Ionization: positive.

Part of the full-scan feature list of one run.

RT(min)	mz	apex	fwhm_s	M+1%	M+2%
16.10	700.560	5.3e1	2	-	-
16.10	744.583	4.6e1	18	-	-
16.10	672.650	4.5e1	4	-	-
16.10	472.375	3.9e1	8	-	-
16.10	678.256	3.5e1	5	-	-
16.10	742.609	3.2e1	5	-	-
16.11	615.512	1.0e2	11	-	-
16.11	441.360	9.1e1	4	-	-
16.11	533.490	8.0e1	6	-	-
16.11	545.481	8.0e1	3	-	-
16.11	589.544	7.9e1	7	-	-
16.11	676.658	6.9e1	8	-	-
16.11	365.293	6.3e1	7	-	-
16.11	102.085	6.1e1	6	-	-
16.11	338.344	6.0e1	27	-	-
16.11	690.686	5.1e1	9	-	-
16.11	733.563	3.4e1	4	-	-
16.12	452.405	1.0e2	4	-	-
16.12	577.550	1.0e2	16	-	-
16.12	646.626	8.8e1	36	-	-
16.12	493.443	8.6e1	10	-	-
16.12	561.516	8.5e1	13	-	-
16.12	422.369	8.1e1	15	-	-
16.12	512.522	7.7e1	8	-	-
16.12	553.424	7.0e1	2	-	-
16.12	476.421	6.5e1	9	-	-
16.12	617.475	6.0e1	4	-	-
16.12	716.562	5.8e1	6	-	-
16.12	368.310	5.7e1	5	-	-
16.12	457.348	5.5e1	7	-	-
16.12	393.317	4.7e1	6	-	-
16.13	493.454	8.1e1	6	-	-
16.13	511.506	7.8e1	3	-	-
16.13	698.610	6.1e1	2	-	-
16.13	469.442	5.5e1	9	-	-
16.13	569.592	4.6e1	10	-	-
16.13	760.586	3.9e1	5	-	-
16.13	665.681	3.7e1	4	-	-
16.13	618.594	1.1e2	17	-	-
16.13	602.565	1.1e2	8	-	-
16.13	584.502	1.0e2	12	-	-
16.13	517.444	8.1e1	13	-	-
16.13	547.498	7.7e1	7	-	-
16.13	464.419	7.3e1	5	-	-
16.13	462.394	6.6e1	4	-	-
16.13	486.400	6.4e1	4	-	-
16.13	407.342	5.6e1	4	-	-
16.13	672.534	5.6e1	6	-	-
16.13	419.336	5.3e1	18	-	-
16.13	217.106	4.9e1	4	-	-
16.13	715.599	4.6e1	3	-	-
16.13	542.566	4.5e1	18	-	-
16.13	420.358	3.8e1	8	-	-
16.14	424.373	1.2e2	6	-	-
16.14	452.399	1.0e2	4	-	-
16.14	503.421	9.1e1	5	-	-
16.14	475.399	8.4e1	17	-	-
16.14	490.434	7.1e1	7	-	-
16.14	458.360	5.3e1	6	-	-
16.14	555.581	4.9e1	4	-	-
16.14	713.625	4.2e1	7	-	-
16.15	622.630	9.8e1	5	-	-
16.15	605.563	8.4e1	4	-	-
16.15	642.588	7.6e1	8	-	-
16.15	354.289	6.0e1	11	-	-
16.15	661.506	5.4e1	3	-	-
16.15	790.606	5.4e1	10	53	-
16.15	389.290	4.5e1	9	-	-
16.16	424.367	1.2e2	17	-	-
16.16	622.620	1.0e2	5	-	-
16.16	505.443	8.1e1	6	-	-
16.16	660.633	8.1e1	3	-	-
16.16	640.562	6.2e1	5	-	-
16.16	415.307	6.0e1	4	-	-
16.16	471.358	5.1e1	4	-	-
16.16	352.310	3.9e1	4	-	-
16.16	341.279	3.8e1	14	-	-
16.17	584.489	9.1e1	4	-	-
16.17	581.581	8.5e1	6	-	-
16.17	585.505	8.4e1	4	-	-
16.17	526.536	8.3e1	12	-	-
16.17	453.400	8.0e1	5	-	-
16.17	525.518	7.6e1	3	-	-
16.17	555.460	7.3e1	9	-	-
16.17	446.351	6.7e1	7	-	-
16.17	628.576	6.6e1	4	-	-
16.17	397.346	6.0e1	3	-	-
16.17	674.663	5.7e1	7	-	-
16.17	528.549	3.8e1	3	-	-
16.18	551.530	1.0e2	8	-	-
16.18	519.462	9.3e1	15	-	-
16.18	511.498	7.9e1	8	-	-
16.18	439.397	6.7e1	3	-	-
16.18	676.668	6.3e1	21	-	-
16.18	610.195	3.9e1	3	-	-
16.18	704.711	3.5e1	14	-	-
16.19	571.466	1.1e2	3	-	-
16.19	447.362	9.5e1	33	-	-
16.19	518.463	9.3e1	8	-	-
16.19	558.495	8.9e1	6	-	-
16.19	530.453	8.6e1	4	-	-
16.19	600.547	8.4e1	5	-	-
16.19	407.337	5.8e1	16	-	-
16.19	595.599	5.5e1	4	-	-
16.19	355.296	5.2e1	5	-	-
16.19	393.324	4.9e1	5	-	-
16.19	512.418	1.2e2	11	-	-
16.19	608.603	1.1e2	7	-	-
16.19	366.317	9.7e1	3	-	-
16.19	408.362	8.2e1	8	-	-
16.19	664.655	6.9e1	7	-	-
16.19	616.464	6.6e1	3	-	-
16.19	394.350	6.2e1	7	-	-
16.19	650.667	5.6e1	3	-	-
16.20	574.523	1.2e2	20	-	-
16.20	563.522	1.1e2	5	-	-
16.20	441.362	1.0e2	4	-	-
16.20	559.482	9.9e1	13	-	-
16.20	443.341	8.9e1	7	-	-
16.20	700.568	7.9e1	6	-	-
16.20	585.491	7.5e1	5	-	-
16.20	273.171	7.5e1	9	-	-
16.20	613.494	6.5e1	4	-	-
16.20	427.389	5.3e1	3	-	-
16.20	664.482	3.5e1	3	-	-
16.20	112.086	3.2e1	3	-	-
16.21	466.419	1.1e2	18	-	-
16.21	495.455	8.9e1	4	-	-
16.21	640.587	7.6e1	6	-	-
16.21	186.981	6.2e1	16	-	-
16.21	607.602	5.6e1	5	-	-
16.21	457.352	5.4e1	4	-	-
16.21	140.996	5.1e1	8	-	-
16.21	353.289	4.0e1	4	-	-
16.22	494.461	1.2e2	9	-	-
16.22	523.496	9.7e1	5	-	-
16.22	367.311	6.3e1	5	-	-
16.22	453.413	6.2e1	4	-	-
16.22	337.330	5.5e1	3	-	-
16.22	596.500	5.5e1	5	-	-
16.22	623.628	5.1e1	6	-	-
16.22	319.300	4.9e1	4	-	-
16.22	747.583	4.3e1	6	-	-
16.22	375.270	3.9e1	6	-	-
16.22	215.124	3.3e1	4	-	-
16.23	620.599	1.1e2	5	-	-
16.23	602.554	1.0e2	7	-	-
16.23	603.531	9.4e1	7	-	-
16.23	377.300	8.1e1	18	-	-
16.23	539.534	7.9e1	6	-	-
16.23	663.474	6.1e1	19	-	-
16.23	619.449	4.8e1	3	-	-
16.23	678.683	4.6e1	4	-	-
16.24	544.484	7.6e1	4	-	-
16.24	425.378	7.4e1	6	-	-
16.24	498.498	6.9e1	11	-	-
16.24	533.367	5.9e1	4	-	-
16.24	474.397	5.6e1	5	-	-
16.24	102.092	4.4e1	6	-	-
16.24	389.280	3.8e1	5	-	-
16.24	610.185	3.8e1	6	-	-
16.24	358.266	3.6e1	11	-	-
16.24	423.357	1.0e2	4	-	-
16.24	553.546	9.5e1	11	-	-
16.24	525.510	9.2e1	21	-	-
16.24	437.375	8.9e1	5	-	-
16.24	475.403	8.5e1	6	-	-
16.24	449.383	8.4e1	6	-	-
16.24	512.514	8.3e1	22	-	-
16.24	611.522	6.1e1	4	-	-
16.24	688.532	5.5e1	5	-	-
16.24	412.375	5.1e1	4	-	-
16.24	565.439	4.3e1	5	-	-
16.24	215.129	3.9e1	11	-	-
16.24	740.658	3.7e1	3	-	-
16.24	678.262	3.6e1	2	-	-
16.24	527.545	3.3e1	6	-	-
16.24	749.574	3.1e1	6	-	-
16.25	606.598	1.1e2	6	-	-
16.25	599.510	9.0e1	3	-	-
16.25	463.394	9.0e1	8	-	-
16.25	435.367	8.5e1	23	-	-
16.25	481.442	8.5e1	20	-	-
16.25	491.428	8.4e1	8	-	-
16.25	568.474	7.5e1	9	-	-
16.25	714.574	5.8e1	5	-	-
16.25	103.958	5.3e1	24	-	-
16.25	409.360	4.8e1	5	-	-
16.25	195.124	3.8e1	37	-	-
16.25	381.320	3.4e1	3	-	-
16.26	436.388	9.0e1	4	-	-
16.26	632.611	9.0e1	4	-	-
16.26	630.592	8.5e1	14	-	-
16.26	518.455	8.5e1	4	-	-
16.26	533.481	8.4e1	9	-	-
16.26	433.354	6.5e1	3	-	-
16.26	368.315	6.4e1	8	-	-
16.26	577.418	6.2e1	3	-	-
16.26	655.555	6.0e1	4	-	-
16.26	397.346	5.8e1	13	-	-
